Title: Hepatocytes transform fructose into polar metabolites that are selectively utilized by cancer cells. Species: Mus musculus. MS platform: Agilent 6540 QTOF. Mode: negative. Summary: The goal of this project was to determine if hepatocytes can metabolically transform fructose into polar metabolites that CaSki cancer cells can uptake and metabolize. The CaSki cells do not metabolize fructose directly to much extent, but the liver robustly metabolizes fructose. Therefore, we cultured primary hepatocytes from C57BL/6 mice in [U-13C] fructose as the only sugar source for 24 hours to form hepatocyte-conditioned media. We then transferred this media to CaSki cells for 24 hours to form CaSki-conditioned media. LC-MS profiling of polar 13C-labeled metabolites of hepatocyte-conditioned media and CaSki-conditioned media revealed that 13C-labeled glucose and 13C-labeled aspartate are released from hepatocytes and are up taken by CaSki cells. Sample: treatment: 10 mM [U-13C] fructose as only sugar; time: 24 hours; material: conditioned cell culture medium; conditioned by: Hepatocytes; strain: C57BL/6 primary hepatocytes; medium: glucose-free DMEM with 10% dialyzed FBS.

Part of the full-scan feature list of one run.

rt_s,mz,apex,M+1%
600,264.087,5.8e2,-
601,349.189,1.9e3,-
601,165.027,1.4e3,-
601,182.993,1.1e3,-
601,166.993,6.3e2,-
602,131.084,1.6e3,-
602,237.087,7.5e2,-
602,237.123,7.5e2,-
602,322.986,6.4e2,-
602,185.079,5.9e2,-
604,290.995,8.2e2,-
604,282.985,6.8e2,-
605,230.993,1.6e3,-
605,280.987,1.3e3,-
605,213.988,7.3e2,-
606,106.002,8.1e2,-
606,180.990,7.8e2,-
606,190.021,5.9e2,-
608,104.036,1.9e3,-
608,342.970,6.9e2,-
609,332.995,9.8e2,-
609,272.980,6.9e2,-
609,345.987,5.9e2,-
610,227.001,1.9e3,-
610,166.996,1.2e3,-
610,146.119,1.1e3,-
610,346.982,6.6e2,-
610,320.986,6.1e2,-
610,205.835,5.6e2,-
611,345.983,8.7e2,-
611,158.997,8.4e2,-
611,256.238,5.9e2,-
611,194.870,5.6e2,-
612,57.034,8.7e2,-
612,165.031,6.6e2,-
612,233.953,5.7e2,-
613,340.991,6.0e2,-
614,318.985,1.0e3,-
615,414.985,1.7e3,-
615,461.898,6.9e2,-
